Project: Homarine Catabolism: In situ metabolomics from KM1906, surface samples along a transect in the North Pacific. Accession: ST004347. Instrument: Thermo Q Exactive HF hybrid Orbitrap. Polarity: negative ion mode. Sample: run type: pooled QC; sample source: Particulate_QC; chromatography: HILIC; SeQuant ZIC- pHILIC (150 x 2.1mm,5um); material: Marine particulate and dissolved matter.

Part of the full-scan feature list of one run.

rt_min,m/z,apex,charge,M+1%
2.53,120.056,9.5e4,-,-
2.53,65.013,7.3e4,-,-
2.53,185.154,5.2e4,-,-
2.55,140.010,1.4e5,-,-
2.55,117.928,5.2e4,-,-
2.58,192.981,3.2e5,-,-
2.58,134.972,8.7e4,-,-
2.58,209.934,7.5e4,-,-
2.58,283.630,4.9e4,-,-
2.59,233.924,5.0e4,-,-
2.61,136.948,6.7e4,-,-
2.62,146.024,6.3e4,-,-
2.64,114.935,2.6e5,-,-
2.64,560.876,1.3e5,-,-
2.64,227.082,1.2e5,-,-
2.64,112.998,7.0e4,-,-
2.64,111.936,6.6e4,-,-
2.64,152.035,6.5e4,-,-
2.64,117.055,6.0e4,-,-
2.64,474.842,5.3e4,-,-
2.66,258.099,1.0e5,-,-
2.66,188.093,7.2e4,-,-
2.66,158.126,5.0e4,-,-
2.69,474.286,8.3e4,-,-
2.69,123.901,7.5e4,-,-
2.70,471.943,8.9e4,-,-
2.70,212.240,8.6e4,-,-
2.72,157.086,8.3e4,-,-
2.73,75.993,6.8e4,-,-
2.73,71.013,6.4e4,-,-
2.75,257.925,5.4e4,-,-
2.75,379.027,4.3e4,-,-
2.76,107.035,2.1e5,-,-
2.76,65.997,8.9e4,-,-
2.76,120.056,8.5e4,-,-
2.76,99.019,6.9e4,-,-
2.78,241.083,2.4e5,-,-
2.78,185.009,9.4e4,-,-
2.78,326.188,6.2e4,-,-
2.79,279.057,7.3e4,-,-
2.79,113.023,7.2e4,-,-
2.79,82.029,7.1e4,-,-
2.79,123.008,7.0e4,-,-
2.81,126.904,2.2e5,-,-
2.81,109.040,2.1e5,-,-
2.81,82.040,1.4e5,-,-
2.81,65.013,1.1e5,-,-
2.81,92.024,9.8e4,-,-
2.81,68.013,9.5e4,-,-
2.81,185.154,6.2e4,-,-
2.81,136.051,5.5e4,-,-
2.82,304.079,1.3e5,-,-
2.82,101.023,8.5e4,-,-
2.82,298.914,5.0e4,-,-
2.85,114.935,2.5e5,-,-
2.85,126.952,5.7e4,-,-
2.87,127.075,5.2e4,-,-
2.90,337.331,6.8e4,-,-
2.90,154.992,6.5e4,-,-
2.90,188.093,5.7e4,-,-
2.91,281.249,1.9e5,-,-
2.93,277.060,1.7e5,-,-
2.93,326.188,4.7e4,-,-
2.95,61.001,2.2e5,-,-
2.95,117.055,9.6e4,-,-
2.98,128.054,1.0e5,-,-
2.98,130.057,6.0e4,-,-
2.99,63.961,6.4e4,-,-
3.01,127.039,5.9e4,-,-
3.01,171.066,5.2e4,-,-
3.04,118.040,7.9e4,-,-
3.05,227.077,1.3e5,-,-
3.05,276.932,8.0e4,-,-
3.05,157.086,6.9e4,-,-
3.05,122.967,5.5e4,-,-
3.07,114.935,1.9e5,-,-
3.07,61.115,1.6e5,-,-
3.07,248.080,7.7e4,-,-
3.07,71.013,7.0e4,-,-
3.07,135.035,6.5e4,-,-
3.07,99.008,6.4e4,-,-
3.08,109.040,3.4e5,-,-
3.08,107.035,2.8e5,-,-
3.08,82.040,1.8e5,-,-
3.08,65.013,1.7e5,-,-
3.08,68.013,1.5e5,-,-
3.08,132.056,1.3e5,-,-
3.08,86.024,1.3e5,-,-
3.08,134.035,1.1e5,-,-
3.08,65.997,1.1e5,-,-
3.08,92.024,8.9e4,-,-
3.08,112.998,8.8e4,-,-
3.08,95.024,7.8e4,-,-
3.08,164.035,7.5e4,-,-
3.08,123.055,7.0e4,-,-
3.10,212.235,3.1e5,-,-
3.10,80.011,7.7e4,-,-
3.10,156.943,6.3e4,-,-
3.10,174.962,4.6e4,-,-
3.11,211.912,4.0e5,-,-
3.11,94.931,1.1e5,-,-
3.11,95.028,1.0e5,-,-
3.11,136.991,5.2e4,-,-
3.11,123.901,5.0e4,-,-
3.13,61.018,3.7e5,-,-
3.13,212.241,1.8e5,-,-
3.13,212.017,1.2e5,-,-
3.13,474.287,7.8e4,-,-
3.14,187.108,2.5e5,-,-
3.16,84.008,1.2e5,-,-
3.16,128.034,7.0e4,-,-
3.18,241.218,7.9e4,-,-
3.18,146.024,7.7e4,-,-
3.19,311.169,2.8e5,-,-
3.19,148.924,9.2e4,-,-
3.19,117.018,6.4e4,-,-
3.19,63.961,5.5e4,-,-
3.21,150.922,7.9e4,-,-
3.21,136.991,5.7e4,-,-
3.22,88.039,9.4e4,-,-
3.24,201.113,1.0e5,-,-
3.24,283.638,7.8e4,-,-
3.24,474.842,6.0e4,-,-
3.24,61.986,5.9e4,-,-
3.24,123.975,4.9e4,-,-
3.25,292.192,8.5e4,-,-
3.25,265.158,7.2e4,-,-
3.27,134.972,7.6e4,-,-
3.27,164.035,7.1e4,-,-
3.27,72.992,5.7e4,-,-
3.28,288.909,9.9e4,-,-
3.28,173.082,5.6e4,-,-
3.28,215.082,5.5e4,-,-
3.31,96.969,6.9e4,-,-
3.33,212.132,1.2e5,-,-
3.33,219.081,1.0e5,-,-
3.34,137.035,2.3e5,-,-
3.34,186.113,2.0e5,-,-
3.34,114.935,1.8e5,-,-
3.34,192.913,1.2e5,-,-
3.34,151.039,8.0e4,-,-
3.36,227.071,1.3e5,-,-
3.36,215.082,6.1e4,-,-
3.36,326.188,5.6e4,-,-
3.36,359.195,4.7e4,-,-
3.37,93.045,1.2e5,-,-
3.37,194.910,7.9e4,-,-
3.37,112.998,7.4e4,-,-
3.37,257.925,5.9e4,-,-
3.39,288.157,1.3e5,-,-
3.39,206.046,5.3e4,-,-
3.39,79.956,5.1e4,-,-
3.40,336.899,1.6e5,-,-
3.40,206.163,1.2e5,-,-
3.40,221.093,7.4e4,-,-
3.40,249.092,4.4e4,-,-
3.42,107.035,2.2e5,-,-
3.42,169.069,1.6e5,-,-
3.42,68.013,1.2e5,-,-
3.42,92.024,1.1e5,-,-
3.42,82.029,9.5e4,-,-
3.42,65.997,8.8e4,-,-
3.42,110.957,8.6e4,-,-
3.42,159.066,7.1e4,-,-
3.42,312.173,6.7e4,-,-
3.42,117.018,6.0e4,-,-
3.42,111.055,5.6e4,-,-
3.42,117.055,5.3e4,-,-
3.42,362.918,5.0e4,-,-
3.42,215.092,4.4e4,-,-
3.43,114.935,2.6e5,-,-
3.43,251.104,7.5e4,-,-
3.45,91.021,3.2e5,-,-
3.45,84.950,1.7e5,-,-
3.45,96.008,5.9e4,-,-
3.46,88.039,6.9e4,-,-
3.46,61.027,5.7e4,-,-
3.46,111.936,5.7e4,-,-
3.48,61.001,8.9e4,-,-
3.48,337.331,8.7e4,-,-
3.50,155.946,1.1e5,-,-
3.50,284.941,5.0e4,-,-
3.51,178.027,8.6e4,-,-
3.51,156.943,7.8e4,-,-
3.51,227.057,7.2e4,-,-
3.53,200.002,9.2e4,-,-
3.53,143.071,8.9e4,-,-
3.53,94.931,6.4e4,-,-
3.54,120.056,1.1e5,-,-
3.54,105.045,8.8e4,-,-
3.54,135.035,7.9e4,-,-
3.54,134.035,7.8e4,-,-
3.54,256.920,6.3e4,-,-
3.54,171.066,6.3e4,-,-
3.54,173.082,5.4e4,-,-
3.56,84.950,1.7e5,-,-
3.56,198.954,1.1e5,-,-
3.56,107.049,3.6e4,-,-
3.57,107.035,2.8e5,-,-
3.57,110.035,8.2e4,-,-
3.57,329.184,6.2e4,-,-
3.57,68.013,5.7e4,-,-
3.57,222.992,5.6e4,-,-
3.57,115.003,5.5e4,-,-
3.59,122.024,1.9e5,-,-
3.59,250.095,1.2e5,-,-
3.59,215.083,4.9e4,-,-
3.60,474.286,7.2e4,-,-
3.60,151.039,6.6e4,-,-
3.60,185.012,5.6e4,-,-
3.62,135.050,7.8e4,-,-
3.62,357.062,7.1e4,-,-
3.62,111.019,6.4e4,-,-
3.63,157.011,8.1e4,-,-
3.63,168.059,7.0e4,-,-
3.65,217.119,2.8e5,-,-
3.66,61.017,1.7e5,-,-
3.66,215.092,4.8e4,-,-
3.69,87.008,1.8e5,-,-
3.69,140.010,1.1e5,-,-
3.69,131.070,5.3e4,-,-
3.71,164.002,1.4e5,-,-
3.71,103.039,7.5e4,-,-
3.71,312.172,6.4e4,-,-
3.72,194.076,1.6e5,-,-
3.72,227.066,1.2e5,-,-
3.72,471.943,8.1e4,-,-
3.72,117.055,5.1e4,-,-
3.74,258.146,1.9e5,-,-
3.74,115.003,7.8e4,-,-
3.75,115.039,2.7e5,-,-
3.75,292.131,5.6e4,-,-
3.75,283.630,5.5e4,-,-
3.78,111.019,2.6e5,-,-
3.78,192.052,9.3e4,-,-
3.78,414.876,7.9e4,-,-
3.78,227.058,6.5e4,-,-
3.78,151.039,6.4e4,-,-
3.78,61.027,5.4e4,-,-
3.78,274.141,5.1e4,-,-
3.80,107.035,3.4e5,-,-
3.80,91.029,2.6e5,-,-
3.80,82.040,2.3e5,-,-
3.80,132.056,2.2e5,-,-
3.80,92.024,1.9e5,-,-
3.80,82.029,1.6e5,-,-
3.80,145.051,1.5e5,-,-
3.80,123.055,1.3e5,-,-
3.80,81.045,1.1e5,-,-
3.80,99.019,7.1e4,-,-
3.80,146.024,7.0e4,-,-
3.80,112.998,6.7e4,-,-
3.80,113.023,6.5e4,-,-
3.80,143.071,6.0e4,-,-
3.82,95.975,1.7e5,-,-
3.82,152.038,9.9e4,-,-
3.82,106.980,5.3e4,-,-
3.83,473.283,2.4e5,-,-
3.83,227.066,1.1e5,-,-
3.83,128.034,8.1e4,-,-
3.83,165.019,7.1e4,-,-
3.83,215.083,6.6e4,-,-
3.85,325.185,3.2e5,-,-
3.85,199.007,1.2e5,-,-
3.85,337.331,7.0e4,-,-
3.86,114.935,2.3e5,-,-
3.86,269.249,1.1e5,-,-
3.88,258.921,2.4e5,-,-
3.88,257.925,8.6e4,-,-
3.88,298.914,6.7e4,-,-
3.88,135.035,6.4e4,-,-
3.88,136.948,5.1e4,-,-
3.89,96.984,2.3e5,-,-
3.91,101.023,9.7e4,-,-
3.91,560.876,7.4e4,-,-
3.91,61.036,6.3e4,-,-
3.91,93.017,6.1e4,-,-
3.91,157.086,5.3e4,-,-
3.91,253.217,4.8e4,-,-
3.92,122.024,8.8e4,-,-
3.94,156.943,5.5e4,-,-
3.94,285.271,5.3e4,-,-
3.94,159.066,4.7e4,-,-
3.94,95.028,4.7e4,-,-
3.95,158.126,4.3e4,-,-
3.97,107.035,3.0e5,-,-
3.97,168.033,2.6e5,-,-
3.97,134.035,1.0e5,-,-
3.97,120.056,8.3e4,-,-
3.97,139.937,8.0e4,-,-
3.97,136.051,6.4e4,-,-
3.98,182.996,3.1e5,-,-
3.98,169.098,9.2e4,-,-
3.98,129.018,4.7e4,-,-
4.00,227.063,1.1e5,-,-
4.01,63.961,6.7e4,-,-
4.01,185.154,4.6e4,-,-
4.07,171.102,9.0e4,-,-
4.07,265.148,8.6e4,-,-
4.09,135.035,6.1e4,-,-
4.09,107.049,5.8e4,-,-
4.09,117.055,4.4e4,-,-
4.12,188.905,1.4e5,-,-
4.15,94.931,7.1e4,-,-
4.20,61.017,2.3e5,-,-
4.20,300.980,6.3e4,-,-
4.20,61.027,5.6e4,-,-
4.21,300.871,4.0e5,-,-
4.21,378.848,2.5e5,-,-
4.21,131.070,6.7e4,-,-
4.21,135.035,5.5e4,-,-
4.23,241.218,9.5e4,-,-
4.26,61.017,4.0e5,-,-
4.26,61.115,1.4e5,-,-
4.26,212.877,1.3e5,-,-
4.26,120.056,9.1e4,-,-
4.27,109.040,2.7e5,-,-
4.27,82.040,2.3e5,-,-
4.27,91.029,1.9e5,-,-
4.27,65.997,8.6e4,-,-
4.27,157.011,7.7e4,-,-
4.29,292.192,8.5e4,-,-
4.29,158.126,5.8e4,-,-
4.30,143.107,3.4e5,-,-
4.30,72.016,2.1e5,-,-
4.30,209.949,1.8e5,-,-
4.30,316.739,8.9e4,-,-
4.32,249.098,1.2e5,-,-
4.33,112.998,6.0e4,-,-
4.35,63.991,2.0e5,-,-
4.35,337.331,8.0e4,-,-
4.37,210.946,1.2e5,-,-
4.37,147.962,1.0e5,-,-
4.37,95.983,5.1e4,-,-
4.38,261.096,3.6e5,-,-
4.38,313.931,2.5e5,-,-
4.38,146.965,1.8e5,-,-
4.38,88.039,7.3e4,-,-
4.38,215.068,6.4e4,-,-
4.38,94.931,5.8e4,-,-
4.40,96.984,2.3e5,-,-
4.41,253.217,6.3e4,-,-
4.41,134.972,5.5e4,-,-
4.43,188.093,7.7e4,-,-
4.43,117.018,4.9e4,-,-
4.44,394.002,7.6e4,-,-
4.46,154.087,2.1e5,-,-
4.46,276.932,5.9e4,-,-
4.47,265.148,6.0e4,-,-
4.49,132.056,2.5e5,-,-
4.49,82.040,1.7e5,-,-
4.49,91.029,1.7e5,-,-
4.49,292.192,7.4e4,-,-
4.49,171.066,6.8e4,-,-
4.50,314.930,1.0e5,-,-
4.50,140.967,8.4e4,-,-
4.53,107.035,3.8e5,-,-
4.53,92.024,1.8e5,-,-
4.53,65.013,1.6e5,-,-
4.53,145.051,1.4e5,-,-
4.53,123.055,1.0e5,-,-
4.53,271.075,1.0e5,-,-
4.53,82.029,9.0e4,-,-
4.53,87.008,4.9e4,-,-
4.53,100.039,4.3e4,-,-
4.55,329.086,2.1e5,-,-
4.55,203.103,7.6e4,-,-
4.55,237.950,5.7e4,-,-
4.56,180.090,2.1e5,-,-
4.56,244.130,1.3e5,-,-
4.56,236.951,1.2e5,-,-
4.56,334.071,6.0e4,-,-
4.56,112.998,5.3e4,-,-
4.58,114.935,1.7e5,-,-
4.58,157.011,7.3e4,-,-
4.58,182.049,5.6e4,-,-
4.58,117.055,5.3e4,-,-
4.59,61.001,1.8e5,-,-
4.59,135.097,1.4e5,-,-
4.59,220.998,8.2e4,-,-
4.62,135.044,1.5e5,-,-
4.62,215.083,5.7e4,-,-
4.64,155.946,7.2e4,-,-
4.65,74.993,2.5e5,-,-
4.65,227.058,1.6e5,-,-
4.65,198.954,9.2e4,-,-
4.65,166.017,9.0e4,-,-
4.65,265.158,5.2e4,-,-
4.67,266.090,3.6e5,-,-
4.67,560.876,8.4e4,-,-
4.67,448.041,7.2e4,-,-
4.67,117.018,4.0e4,-,-
4.68,288.072,1.3e5,-,-
4.68,134.972,4.9e4,-,-
4.70,302.067,1.1e5,-,-
4.70,339.904,1.0e5,-,-
4.70,219.175,8.9e4,-,-
4.70,404.034,7.2e4,-,-
4.70,128.034,6.8e4,-,-
4.71,141.000,3.6e5,-,-
